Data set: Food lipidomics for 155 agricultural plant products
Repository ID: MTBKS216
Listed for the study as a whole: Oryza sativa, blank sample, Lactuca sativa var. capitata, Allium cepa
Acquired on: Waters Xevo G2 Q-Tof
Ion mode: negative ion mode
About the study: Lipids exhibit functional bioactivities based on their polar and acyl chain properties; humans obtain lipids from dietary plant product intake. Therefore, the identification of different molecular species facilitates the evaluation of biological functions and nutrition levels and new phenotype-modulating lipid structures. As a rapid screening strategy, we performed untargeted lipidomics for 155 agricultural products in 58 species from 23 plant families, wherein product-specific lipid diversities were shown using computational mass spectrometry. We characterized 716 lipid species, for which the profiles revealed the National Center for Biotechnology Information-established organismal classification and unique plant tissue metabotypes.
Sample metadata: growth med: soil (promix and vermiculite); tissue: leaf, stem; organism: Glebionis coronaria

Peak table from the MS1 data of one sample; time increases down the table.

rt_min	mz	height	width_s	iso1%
8.78	134.032	1.9e2	2	-
8.78	729.425	1.9e2	2	-
8.79	833.533	2.8e2	3	-
8.79	137.007	1.9e2	3	-
8.79	137.037	2.5e2	2	-
8.80	142.880	1.8e2	4	-
8.81	136.048	1.5e2	2	-
8.81	320.711	1.4e2	2	-
8.81	938.543	3.6e2	5	-
8.81	187.944	2.0e2	3	-
8.82	120.055	1.5e2	4	-
8.83	672.473	5.5e2	4	-
8.83	1136.905	2.8e2	1	-
8.83	174.953	1.5e2	3	-
8.83	100.934	5.2e2	7	-
8.83	670.450	2.4e2	4	-
8.83	699.489	1.5e2	2	-
8.84	1050.864	4.3e2	3	-
8.84	1476.026	2.0e2	3	-
8.84	937.534	4.8e2	2	-
8.85	106.044	2.2e2	2	-
8.85	187.941	1.5e2	1	-
8.85	1049.846	5.4e2	2	-
8.85	182.832	4.8e2	2	-
8.85	694.457	3.6e2	2	-
8.85	320.719	3.4e2	4	-
8.86	146.966	2.0e2	2	-
8.86	697.479	5.5e2	4	-
8.86	673.465	2.4e2	3	-
8.87	669.454	4.5e2	9	-
8.87	144.882	3.9e2	5	-
8.87	158.975	4.4e2	4	-
8.87	162.897	1.9e2	1	-
8.87	106.041	1.8e2	2	-
8.88	197.809	4.4e2	2	-
8.89	673.474	2.6e2	1	-
8.89	136.045	2.4e2	2	-
8.90	756.458	2.1e2	2	-
8.90	795.424	1.5e2	2	-
8.90	199.804	1.4e2	3	-
8.91	696.469	6.2e2	3	-
8.91	142.884	3.3e2	5	-
8.92	106.039	4.2e2	1	-
8.93	144.879	3.3e2	2	-
8.93	148.047	1.8e2	2	-
8.93	769.433	2.0e2	3	-
8.93	1402.019	1.5e2	2	-
8.94	219.847	2.0e2	2	-
8.95	696.477	5.2e2	3	-
8.95	130.039	2.8e2	1	-
8.95	142.881	1.7e2	2	-
8.95	952.531	1.9e2	2	-
8.95	127.053	1.4e2	1	-
8.96	320.718	2.9e2	3	-
8.96	756.444	2.3e2	1	-
8.96	201.957	1.5e2	4	-
8.96	286.751	2.8e2	2	-
8.96	938.547	2.5e2	3	-
8.97	937.522	2.3e2	3	-
8.98	694.456	4.6e2	3	-
8.98	1188.930	2.9e2	3	-
8.98	142.877	2.3e2	2	-
8.99	158.975	4.7e2	5	-
8.99	123.054	4.6e2	2	-
8.99	756.424	1.6e2	2	-
9.01	146.965	1.9e2	4	-
9.01	148.046	1.4e2	1	-
9.01	697.490	5.6e2	2	-
9.01	696.465	5.5e2	4	-
9.01	180.840	6.1e2	4	-
9.01	945.828	4.2e2	3	-
9.01	136.049	2.0e2	2	-
9.02	672.468	5.0e2	11	44
9.02	110.041	1.5e2	2	-
9.03	769.431	2.1e2	5	-
9.03	195.810	5.6e2	2	-
9.03	109.042	4.9e2	2	-
9.03	763.461	1.4e2	4	-
9.04	669.458	6.3e2	1	-
9.04	134.028	1.5e2	2	-
9.04	320.713	2.6e2	2	-
9.05	322.716	4.2e2	3	-
9.05	669.448	5.3e2	2	-
9.05	106.041	3.6e2	3	-
9.06	197.811	2.9e2	2	-
9.06	137.008	1.5e2	2	-
9.06	673.491	2.4e2	1	-
9.06	729.430	2.4e2	1	-
9.06	758.469	2.2e2	4	-
9.06	123.055	2.1e2	3	-
9.07	187.938	2.5e2	2	-
9.07	318.719	1.6e2	2	-
9.08	139.007	2.3e2	2	-
9.08	945.809	2.1e2	2	-
9.08	939.536	2.1e2	2	-
9.08	739.452	1.4e2	2	-
9.08	144.878	3.8e2	2	-
9.09	672.476	3.9e2	2	54
9.09	195.807	1.6e2	1	-
9.10	322.711	3.6e2	2	-
9.10	137.026	3.6e2	1	-
9.11	201.956	1.7e2	2	-
9.11	197.805	4.4e2	2	-
9.11	795.425	1.8e2	1	-
9.11	293.178	1.4e2	1	-
9.11	753.420	2.6e2	1	-
9.11	1477.074	1.8e2	3	-
9.11	136.047	1.6e2	3	-
9.12	669.449	3.2e2	1	-
9.12	937.516	2.2e2	2	-
9.12	952.527	1.8e2	3	-
9.13	672.461	5.8e2	1	-
9.13	127.049	1.5e2	3	-
9.13	694.464	3.1e2	2	-
9.13	734.475	2.5e2	2	-
9.13	691.434	2.1e2	2	-
9.13	144.879	4.6e2	5	-
9.13	1476.089	2.1e2	2	-
9.13	142.883	2.0e2	2	-
9.14	815.402	1.8e2	1	-
9.15	158.976	5.4e2	2	-
9.15	123.057	2.6e2	1	-
9.15	187.936	1.7e2	2	-
9.15	1165.964	1.5e2	2	-
9.16	106.041	2.3e2	5	-
9.16	698.486	1.6e2	2	-
9.16	673.479	2.3e2	5	-
9.16	187.943	2.1e2	2	-
9.17	693.453	5.5e2	4	-
9.17	100.932	5.4e2	1	-
9.17	673.467	1.9e2	2	-
9.17	802.562	2.3e2	1	-
9.18	219.844	2.1e2	3	-
9.18	669.455	4.7e2	2	-
9.18	322.708	3.3e2	1	-
9.18	951.515	1.6e2	4	-
9.20	320.716	2.6e2	2	-
9.20	694.467	2.2e2	2	-
9.20	137.029	1.9e2	2	-
9.21	142.884	2.6e2	1	-
9.21	127.054	2.4e2	4	-
9.21	130.043	1.4e2	2	-
9.21	106.037	1.6e2	2	-
9.22	729.421	1.8e2	2	-
9.22	670.442	1.4e2	2	-
9.22	694.453	3.5e2	6	-
9.22	197.807	2.8e2	3	-
9.23	146.964	2.0e2	3	-
9.23	975.812	6.6e2	7	-
9.23	697.486	5.7e2	4	-
9.23	791.410	2.3e2	1	-
9.26	792.435	1.8e2	3	-
9.26	162.840	1.8e2	2	-
9.26	485.284	2.1e2	2	-
9.27	696.455	3.8e2	2	-
9.27	195.812	3.6e2	2	-
9.27	1165.964	2.1e2	3	-
9.27	136.049	1.5e2	3	-
9.27	670.462	2.1e2	1	-
9.27	134.039	1.8e2	3	-
9.28	142.882	4.6e2	1	-
9.28	127.053	3.1e2	3	-
9.28	322.714	2.9e2	2	-
9.28	952.524	1.8e2	2	-
9.28	939.538	1.7e2	3	-
9.28	226.898	2.1e2	2	-
9.28	320.710	1.5e2	1	-
9.29	693.449	6.7e2	15	-
9.29	158.978	6.0e2	2	-
9.29	1164.955	3.0e2	2	-
9.30	697.474	3.1e2	4	-
9.30	793.438	1.9e2	1	-
9.31	754.423	2.9e2	2	-
9.32	320.717	2.3e2	2	-
9.32	124.053	1.4e2	3	-
9.33	673.476	5.2e2	2	-
9.33	697.488	4.8e2	2	-
9.33	158.974	3.4e2	5	-
9.33	123.054	3.1e2	1	-
9.33	976.822	2.8e2	2	-
9.33	106.040	1.9e2	4	-
9.33	938.533	3.6e2	5	-
9.34	187.944	2.5e2	2	-
9.34	148.051	1.8e2	3	-
9.34	698.474	1.7e2	3	-
9.34	691.438	1.5e2	1	-
9.35	729.431	3.3e2	2	-
9.35	974.801	3.8e2	3	-
9.35	127.051	2.2e2	2	-
9.36	696.474	5.2e2	5	-
9.36	137.008	1.7e2	5	-
9.36	769.438	1.7e2	1	-
9.36	231.929	1.5e2	2	-
9.37	669.451	4.6e2	2	-
9.37	320.710	2.8e2	2	-
9.37	756.438	1.6e2	3	-
9.37	124.048	1.6e2	4	-
9.38	698.483	3.3e2	2	-
9.38	951.503	1.9e2	3	-
9.38	219.845	1.6e2	3	-
9.38	159.975	1.4e2	2	-
9.39	120.055	1.8e2	2	-
9.39	707.463	2.6e2	2	-
9.39	1164.949	1.8e2	3	-
9.40	221.846	1.8e2	2	-
9.41	670.457	2.2e2	3	-
9.41	100.931	4.8e2	2	-
9.41	697.493	2.8e2	1	-
9.41	142.882	2.8e2	1	-
9.41	320.721	1.9e2	1	-
9.42	197.805	2.8e2	3	-
9.42	100.937	2.2e2	2	-
9.42	672.466	5.6e2	5	-
9.42	694.453	3.5e2	3	-
9.42	123.056	2.2e2	3	-
9.42	691.423	1.7e2	2	-
9.42	792.427	1.4e2	1	-
9.43	669.445	4.0e2	2	-
9.43	937.520	2.8e2	1	-
9.43	124.055	2.0e2	2	-
9.44	195.809	3.1e2	3	-
9.44	132.056	1.7e2	1	-
9.44	144.879	2.0e2	1	-
9.44	127.049	1.8e2	3	-
9.45	136.054	4.2e2	2	-
9.45	322.713	2.8e2	4	-
9.45	187.945	2.5e2	2	-
9.45	320.711	2.4e2	2	-
9.45	160.895	1.5e2	2	-
9.45	134.037	2.4e2	2	-
9.46	112.999	1.4e2	3	-
9.46	693.446	4.7e2	1	-
9.47	973.854	3.9e2	2	-
9.47	158.975	4.3e2	7	-
9.47	148.052	2.3e2	2	-
9.47	195.809	2.0e2	1	-
9.48	937.531	3.9e2	2	-
9.48	694.444	3.3e2	3	-
9.48	106.041	3.3e2	1	-
9.49	100.934	6.1e2	3	-
9.49	322.721	2.2e2	1	-
9.49	974.859	3.2e2	2	-
9.49	182.837	1.7e2	2	-
9.50	669.451	4.7e2	7	-
9.50	187.937	2.3e2	1	-
9.50	142.884	2.3e2	1	-
9.50	110.036	1.5e2	2	-
9.50	144.883	3.0e2	4	-
9.51	691.443	1.9e2	4	-
9.51	134.033	1.9e2	2	-
9.51	226.902	1.8e2	4	-
9.51	197.806	2.8e2	4	-
9.51	698.478	1.4e2	2	-
9.52	137.024	2.1e2	2	-
9.52	142.881	1.9e2	1	-
9.52	153.067	1.7e2	2	-
9.52	136.051	2.1e2	2	-
9.52	130.042	1.7e2	2	-
9.53	973.864	2.6e2	1	-
9.53	148.054	1.9e2	3	-
9.53	180.840	6.0e2	4	-
9.53	672.465	5.5e2	3	-
9.53	322.721	1.9e2	1	-
9.54	139.007	1.5e2	2	-
9.54	673.472	2.2e2	2	-
9.54	142.882	1.9e2	2	-
9.54	939.546	1.7e2	2	-
9.54	951.506	1.5e2	3	62
9.55	691.433	1.9e2	2	-
9.55	109.042	5.8e2	1	-
9.56	937.531	3.9e2	3	-
9.56	124.048	2.3e2	2	-
9.56	123.052	2.0e2	2	-
9.56	320.723	1.9e2	2	-
9.57	322.715	2.7e2	6	-
9.57	734.457	1.5e2	2	-
9.57	197.806	2.1e2	7	-
9.58	669.455	4.6e2	3	-
9.59	672.476	5.6e2	4	-
9.59	756.439	2.6e2	2	-
9.59	100.932	5.2e2	8	-
9.60	219.846	1.4e2	2	-
9.60	162.890	1.4e2	2	-
9.61	123.058	2.3e2	2	-
9.61	793.426	2.1e2	2	-
9.61	182.840	1.6e2	5	-
9.61	693.445	5.4e2	2	-
9.61	142.881	3.7e2	2	-
9.62	692.444	1.9e2	1	-
9.62	545.504	1.5e2	2	-
9.63	734.446	2.5e2	2	-
9.63	698.489	1.8e2	2	-
9.63	320.722	3.3e2	3	-
9.63	670.455	2.9e2	1	-
9.64	146.964	2.3e2	2	-
9.65	791.416	2.1e2	3	-
9.66	669.447	6.7e2	3	-
9.66	195.814	2.0e2	5	-
9.66	158.977	5.4e2	5	-
9.66	144.878	3.5e2	1	-
9.66	697.493	2.6e2	2	-
9.66	951.501	1.5e2	3	-
9.66	127.051	2.3e2	3	-
9.67	693.456	6.7e2	4	-
9.67	322.716	3.3e2	2	-
9.67	123.056	2.6e2	3	-
9.67	320.718	2.0e2	2	-
9.68	669.457	4.0e2	2	-
9.68	125.036	2.3e2	2	-
9.68	195.809	1.8e2	2	-
9.70	101.933	1.6e2	1	-
9.70	100.935	4.3e2	3	-
9.70	672.478	3.8e2	3	-
9.70	320.721	2.9e2	1	-
9.70	139.006	2.2e2	1	-
9.71	758.449	1.4e2	2	-
9.71	694.457	5.2e2	1	-
9.71	106.042	2.7e2	2	-
9.71	485.282	2.2e2	4	-
9.71	691.425	1.6e2	4	-
9.71	137.035	1.4e2	1	-
9.72	953.517	2.2e2	2	-
9.72	189.858	1.7e2	2	-
9.72	318.724	1.4e2	2	-
9.72	288.757	1.9e2	2	-
9.72	299.866	1.7e2	2	-
9.73	127.047	1.6e2	3	-
9.73	162.838	2.6e2	2	-
9.73	123.054	2.3e2	2	-
9.73	182.830	1.4e2	2	-
9.73	187.862	1.4e2	2	-
9.73	197.808	4.4e2	2	-
9.73	137.008	2.5e2	4	-
9.74	221.840	2.5e2	1	-
9.75	937.546	5.2e2	2	-
9.75	322.714	3.7e2	2	-
9.75	158.970	3.5e2	2	-
9.75	144.882	4.8e2	1	-
9.75	199.804	2.0e2	3	-
9.76	100.932	6.2e2	2	-
9.76	197.805	4.9e2	4	-
9.76	756.450	1.8e2	1	-
9.76	182.837	1.5e2	2	-
9.76	158.979	4.6e2	2	-
9.76	130.044	3.1e2	2	-
9.76	216.913	1.4e2	3	-
9.78	195.811	4.2e2	7	-
9.79	109.040	5.7e2	2	-
9.79	158.974	3.0e2	2	-
9.79	939.535	2.8e2	3	-
9.79	142.886	1.8e2	3	-
9.79	219.842	3.1e2	5	-
9.79	134.038	1.8e2	3	-
9.80	100.934	4.8e2	3	-
9.80	324.713	4.5e2	1	-
9.81	197.809	3.4e2	4	-
9.81	146.967	3.2e2	2	-
9.81	138.023	2.0e2	3	-
9.81	734.451	1.7e2	2	-
9.81	112.040	1.4e2	1	-
9.81	1051.891	1.4e2	2	-
9.82	669.447	4.2e2	4	-
9.82	144.882	3.4e2	4	-
9.82	123.059	3.1e2	2	-
9.82	318.716	1.8e2	4	-
9.83	756.442	1.4e2	2	-
9.84	158.978	5.0e2	4	-
9.84	120.055	1.7e2	2	-
9.85	199.808	2.0e2	2	-
9.85	952.518	1.9e2	2	-
9.85	1471.955	1.8e2	1	-
9.85	696.473	4.9e2	12	-
9.85	324.712	3.1e2	2	-
9.85	182.834	1.5e2	2	-
9.86	793.421	1.9e2	2	-
9.87	320.717	3.3e2	4	-
9.87	485.283	3.2e2	2	-
9.88	669.458	3.8e2	4	-
9.88	324.717	1.7e2	2	-
9.88	157.928	1.5e2	4	-
9.88	694.446	4.2e2	4	-
9.88	124.052	1.7e2	2	-
9.89	100.935	5.2e2	6	-
9.89	144.879	2.9e2	3	-
9.89	691.433	2.8e2	1	-
9.90	951.517	2.5e2	1	-
9.90	320.718	2.1e2	2	-
9.90	756.446	2.5e2	2	-
9.90	201.958	1.5e2	2	-
9.91	112.997	2.0e2	2	-
9.91	670.464	2.0e2	3	-
9.93	791.418	3.4e2	2	-
9.93	939.538	2.0e2	3	-
9.93	793.431	1.5e2	1	-
9.93	1002.859	1.4e2	2	-
9.93	937.535	3.9e2	3	-
9.93	134.037	2.7e2	2	-
9.94	672.464	5.1e2	3	-
9.94	142.882	3.2e2	3	-
9.94	697.475	5.7e2	3	-
